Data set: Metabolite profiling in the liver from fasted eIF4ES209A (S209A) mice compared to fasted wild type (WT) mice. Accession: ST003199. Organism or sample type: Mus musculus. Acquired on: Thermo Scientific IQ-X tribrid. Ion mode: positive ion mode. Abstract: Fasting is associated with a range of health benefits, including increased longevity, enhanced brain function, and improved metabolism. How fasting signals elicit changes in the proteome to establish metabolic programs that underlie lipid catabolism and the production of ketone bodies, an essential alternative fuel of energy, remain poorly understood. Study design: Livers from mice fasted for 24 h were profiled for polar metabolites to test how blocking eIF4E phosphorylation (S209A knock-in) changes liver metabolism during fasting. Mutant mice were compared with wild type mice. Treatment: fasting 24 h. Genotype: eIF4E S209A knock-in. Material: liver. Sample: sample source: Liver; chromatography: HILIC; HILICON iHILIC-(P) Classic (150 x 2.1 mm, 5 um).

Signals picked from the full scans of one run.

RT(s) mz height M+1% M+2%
178 176.092 5.3e4 - -
178 156.102 4.4e4 - -
178 174.113 3.1e4 - -
180 344.068 3.4e4 - -
181 327.123 1.5e5 13 -
183 368.353 2.7e5 26 -
183 245.114 2.1e5 9 -
183 103.087 1.9e5 - -
183 215.103 1.9e5 - -
183 100.076 1.6e5 - -
183 266.124 1.2e5 - -
183 430.405 1.1e5 - -
183 210.135 1.0e5 - -
183 113.071 1.0e5 - -
183 304.151 9.6e4 - -
183 157.170 7.7e4 - -
183 278.114 7.0e4 - -
183 157.097 6.6e4 - -
183 255.098 6.4e4 - -
183 227.103 5.1e4 - -
183 428.390 5.0e4 - -
183 111.044 4.8e4 - -
183 410.327 4.8e4 - -
183 140.082 4.7e4 - -
183 626.314 4.7e4 - -
183 294.145 4.2e4 - -
183 125.082 4.0e4 - -
183 313.197 3.6e4 - -
183 251.055 3.4e4 - -
183 283.129 3.3e4 - -
183 390.338 3.0e4 - -
183 224.059 3.0e4 - -
183 288.145 2.9e4 - -
183 180.088 2.9e4 - -
184 128.071 2.4e5 - -
184 145.097 1.2e5 - -
186 180.069 1.1e5 - -
187 366.338 1.7e5 21 -
187 130.086 1.7e5 - -
187 176.038 9.0e4 - -
187 253.119 8.2e4 - -
187 191.049 8.1e4 - -
187 224.095 7.2e4 - -
187 290.142 6.2e4 - -
187 178.053 5.3e4 - -
187 384.312 4.8e4 - -
187 144.138 4.5e4 - -
187 345.145 3.4e4 - -
187 155.082 3.1e4 - -
189 148.043 4.4e5 - -
189 143.118 3.8e5 9 -
189 234.134 3.8e5 13 -
189 304.212 2.6e5 17 -
189 241.204 2.5e5 30 -
189 254.118 2.2e5 19 17
189 199.108 1.5e5 - -
189 246.145 1.5e5 - -
189 342.337 1.5e5 - -
189 132.102 1.4e5 - -
189 115.075 1.3e5 - -
189 298.140 1.3e5 - -
189 216.123 1.3e5 - -
189 332.332 1.0e5 23 -
189 76.039 9.9e4 - -
189 202.071 9.3e4 - -
189 86.096 8.8e4 - -
189 316.151 8.1e4 - -
189 112.076 7.5e4 - -
189 279.134 7.0e4 - -
189 198.113 4.3e4 - -
189 227.971 4.2e4 - -
189 200.092 4.0e4 - -
189 184.061 3.9e4 - -
189 374.255 3.8e4 - -
189 423.085 3.4e4 - -
189 259.166 3.4e4 - -
189 401.103 3.2e4 - -
190 252.109 3.4e4 - -
192 137.046 2.9e5 - -
192 196.064 2.3e5 - -
192 168.033 7.8e4 - -
192 126.022 6.9e4 - -
192 138.022 5.2e4 - -
192 257.114 3.4e4 - -
193 343.341 3.5e4 - -
195 98.071 2.5e5 - -
195 274.111 3.7e4 - -
196 175.108 3.4e5 7 -
196 118.123 7.0e4 - -
196 206.118 6.0e4 - -
198 154.061 9.1e4 - -
198 340.322 6.2e4 25 -
199 202.108 3.9e5 - -
199 90.055 1.9e5 - -
199 286.104 5.0e4 - -
199 338.133 3.7e4 - -
199 447.215 3.7e4 - -
201 284.332 2.7e5 24 -
201 184.097 1.1e5 - -
201 221.116 1.0e5 - -
201 258.074 6.1e4 - -
201 331.155 5.7e4 - -
201 300.181 4.4e4 - -
201 354.134 3.3e4 - -
202 332.152 2.1e5 15 -
202 241.093 6.3e4 - -
202 220.102 6.2e4 - -
204 239.103 1.9e5 - -
204 274.202 6.6e4 - -
204 211.075 3.2e4 - -
204 125.096 3.1e4 - -
204 360.218 3.0e4 - -
208 205.118 3.1e5 - -
208 123.079 6.3e4 - -
208 210.087 4.4e4 - -
210 144.066 3.8e5 5 -
210 203.103 3.0e5 - -
210 253.093 2.7e5 - -
210 604.327 2.4e5 34 -
210 151.062 2.0e5 - -
210 264.144 1.6e5 - -
210 270.316 1.5e5 22 -
210 283.140 1.5e5 - -
210 313.177 1.1e5 - -
210 111.092 9.2e4 - -
210 240.091 8.3e4 - -
210 193.002 8.2e4 - -
210 212.107 7.7e4 - -
210 283.104 7.0e4 - -
210 478.323 6.3e4 - -
210 84.044 5.7e4 - -
210 248.128 5.2e4 - -
210 202.015 4.7e4 - -
210 126.055 4.6e4 - -
210 238.108 4.5e4 - -
210 82.053 4.4e4 - -
210 348.071 4.1e4 - -
210 242.175 4.0e4 - -
210 139.087 4.0e4 - -
210 195.123 4.0e4 - -
210 356.280 3.9e4 - -
210 252.048 3.3e4 - -
210 290.161 3.3e4 - -
210 434.196 3.3e4 - -
210 162.113 3.2e4 - -
210 150.078 3.1e4 - -
210 244.155 3.0e4 - -
211 101.071 4.4e5 - -
211 199.181 4.3e5 13 -
211 125.071 3.7e5 7 16
211 74.096 3.4e5 - -
211 81.045 3.3e5 - -
211 250.051 3.2e5 - -
211 423.184 2.6e5 18 -
211 172.116 2.6e5 - -
211 400.245 2.6e5 23 -
211 112.087 2.5e5 - -
211 312.194 2.3e5 - -
211 239.139 2.0e5 17 -
211 189.114 1.9e5 - -
211 99.055 1.9e5 - -
211 111.055 1.9e5 - -
211 250.119 1.8e5 14 -
211 446.400 1.8e5 23 -
211 353.220 1.7e5 20 -
211 194.154 1.6e5 13 -
211 383.219 1.6e5 - -
211 257.150 1.5e5 17 -
211 310.202 1.5e5 - -
211 212.165 1.4e5 - -
211 178.053 1.4e5 - -
211 289.177 1.3e5 24 -
211 187.127 1.3e5 - -
211 371.316 1.3e5 - -
211 304.300 1.2e5 - -
211 279.094 1.2e5 23 -
211 278.117 1.1e5 - -
211 224.151 1.1e5 - -
211 252.090 9.1e4 - -
211 208.064 8.9e4 - -
211 143.082 8.4e4 - -
211 297.160 7.6e4 - -
211 174.113 7.3e4 - -
211 241.155 6.7e4 - -
211 413.103 6.4e4 - -
211 405.201 6.4e4 - -
211 228.232 6.1e4 - -
211 224.128 6.1e4 - -
211 314.306 5.8e4 - -
211 444.385 5.7e4 - -
211 490.265 5.6e4 - -
211 206.103 5.6e4 - -
211 246.134 5.5e4 - -
211 333.170 5.2e4 - -
211 323.146 5.1e4 - -
211 279.159 5.0e4 - -
211 127.050 4.5e4 - -
211 163.133 4.3e4 - -
211 430.390 4.3e4 - -
211 222.080 4.2e4 - -
211 222.099 4.1e4 - -
211 153.041 4.1e4 - -
211 224.103 4.1e4 - -
211 151.087 4.1e4 - -
211 204.069 4.0e4 - -
211 309.218 4.0e4 - -
211 372.239 3.8e4 - -
211 194.997 3.8e4 - -
211 145.134 3.7e4 - -
211 209.165 3.7e4 - -
211 343.198 3.6e4 - -
211 209.154 3.5e4 - -
211 315.158 3.3e4 - -
211 168.113 3.3e4 - -
211 282.120 3.0e4 - -
213 784.583 3.9e5 - -
213 756.554 3.0e5 52 -
213 100.112 2.8e5 - -
213 524.372 2.8e5 30 -
213 786.600 2.6e5 41 -
213 764.523 2.6e5 50 -
213 520.340 2.4e5 - -
213 208.170 2.3e5 18 -
213 400.343 2.1e5 - -
213 365.208 2.1e5 27 -
213 780.553 2.1e5 - -
213 289.034 1.9e5 - -
213 169.134 1.8e5 - -
213 810.600 1.6e5 45 -
213 245.150 1.5e5 - -
213 424.343 1.5e5 - -
213 354.142 1.4e5 - -
213 146.081 1.3e5 - -
213 256.300 1.2e5 - -
213 167.082 1.2e5 - -
213 809.586 1.2e5 - -
213 248.164 1.1e5 - -
213 271.167 1.1e5 - -
213 186.124 1.0e5 - -
213 266.139 9.7e4 - -
213 804.554 7.9e4 - -
213 522.356 7.9e4 - -
213 453.227 7.8e4 - -
213 228.196 7.8e4 - -
213 740.524 7.6e4 - -
213 790.538 7.6e4 - -
213 239.114 7.2e4 - -
213 486.282 7.1e4 - -
213 296.135 6.7e4 - -
213 193.134 6.1e4 - -
213 418.281 6.1e4 - -
213 186.113 5.9e4 - -
213 213.114 5.7e4 - -
213 346.239 5.5e4 - -
213 768.553 5.4e4 - -
213 312.131 5.2e4 - -
213 283.129 5.2e4 - -
213 212.118 5.2e4 - -
213 308.186 5.2e4 - -
213 228.102 5.1e4 - -
213 532.412 5.1e4 - -
213 325.213 4.9e4 - -
213 84.285 4.9e4 - -
213 129.102 4.8e4 - -
213 823.445 4.7e4 - -
213 252.074 4.6e4 - -
213 323.197 4.5e4 - -
213 272.151 4.5e4 - -
213 229.119 4.4e4 - -
213 275.081 4.3e4 - -
213 138.043 4.3e4 - -
213 130.159 4.2e4 - -
213 151.097 4.2e4 - -
213 732.553 4.2e4 - -
213 418.332 4.1e4 - -
213 416.353 4.1e4 - -
213 306.182 4.1e4 - -
213 284.134 3.8e4 - -
213 214.107 3.8e4 - -
213 148.087 3.8e4 - -
213 131.118 3.7e4 - -
213 269.088 3.7e4 - -
213 249.174 3.6e4 - -
213 254.140 3.5e4 - -
213 261.160 3.4e4 - -
213 204.123 3.3e4 - -
213 248.151 3.3e4 - -
213 142.098 3.2e4 - -
213 126.077 3.2e4 - -
213 244.119 3.2e4 - -
213 265.166 3.2e4 - -
213 322.213 3.2e4 - -
213 97.028 3.0e4 - -
213 338.162 3.0e4 - -
216 233.067 5.6e4 - -
217 273.060 1.8e5 - -
217 230.248 1.5e5 14 -
217 188.038 1.1e5 - -
217 212.086 8.3e4 - -
217 206.048 7.8e4 - -
217 251.114 5.4e4 - -
219 242.114 9.7e4 - -
219 218.121 5.5e4 - -
219 216.068 3.5e4 - -
221 160.133 2.8e5 9 -
222 207.080 4.8e5 8 4
222 255.145 3.9e5 13 -
222 233.113 1.3e5 - -
222 226.119 7.7e4 - -
222 114.128 7.4e4 - -
222 150.058 3.5e4 - -
222 399.128 3.5e4 - -
224 176.092 1.4e5 - -
224 156.066 7.8e4 - -
224 158.081 6.5e4 - -
224 247.152 3.0e4 - -
225 520.340 2.2e5 - -
225 524.372 1.9e5 - -
225 400.343 9.4e4 - -
225 217.118 7.1e4 - -
225 185.165 3.2e4 - -
227 246.145 3.6e5 10 -
227 210.080 3.0e5 - -
227 451.212 1.2e5 25 -
227 252.108 1.2e5 - -
227 402.338 1.0e5 - -
227 232.168 9.9e4 - -
227 245.096 7.6e4 - -
227 234.134 5.8e4 - -
227 148.061 4.8e4 - -
227 189.069 4.4e4 - -
227 233.152 4.2e4 - -
228 268.082 2.9e5 - -
228 461.182 2.0e5 - -
228 130.086 1.9e5 - -
228 238.094 7.4e4 - -
228 460.176 5.4e4 - -
228 328.249 4.9e4 - -
228 332.024 4.6e4 - -
228 173.081 4.5e4 - -
228 401.115 4.3e4 - -
228 831.456 3.5e4 - -
230 266.089 1.4e5 - -
230 330.026 1.2e5 - -
230 284.099 1.1e5 - -
230 266.954 6.3e4 - -
230 269.262 6.0e4 - -
230 265.104 4.1e4 - -
230 294.100 3.8e4 - -
230 282.101 3.3e4 - -
231 328.140 2.1e5 16 -
231 304.212 1.7e5 15 -
231 198.124 1.2e5 - -
231 439.102 6.8e4 - -
231 290.086 5.0e4 - -
231 822.943 4.6e4 - -
231 215.094 4.6e4 - -
231 242.285 4.3e4 - -
231 240.113 3.1e4 - -
233 112.051 4.2e5 - -
233 180.102 3.6e5 10 -
233 258.109 2.3e5 12 -
233 524.371 2.3e5 - -
233 520.340 2.2e5 - -
233 136.065 2.1e5 - -
233 98.071 2.0e5 - -
233 210.134 1.6e5 - -
233 347.150 1.6e5 - -
233 215.139 1.6e5 - -
233 136.067 1.3e5 - -
233 268.077 1.2e5 - -
233 757.557 9.2e4 - -
233 103.087 6.0e4 - -
233 310.129 5.6e4 - -
233 462.186 4.3e4 - -
233 212.111 4.1e4 - -
233 403.341 3.1e4 - -
236 137.059 2.6e5 - -
236 136.068 1.5e5 - -
236 255.098 7.7e4 - -
236 253.119 4.4e4 - -
236 214.144 3.5e4 - -
236 141.060 3.5e4 - -
236 404.353 3.3e4 - -
236 160.043 3.3e4 - -
236 290.135 3.2e4 - -
237 114.068 3.1e5 - -
237 114.070 2.5e5 - -
237 274.165 2.5e5 - -
237 371.168 1.6e5 - -
237 114.061 1.4e5 - -
237 358.223 1.1e5 - -
237 201.052 7.4e4 - -
237 142.063 5.5e4 - -
237 261.144 5.3e4 - -
237 371.250 5.0e4 - -
237 159.077 4.8e4 - -
237 117.066 4.5e4 - -
237 200.092 4.3e4 - -
237 100.039 3.3e4 - -
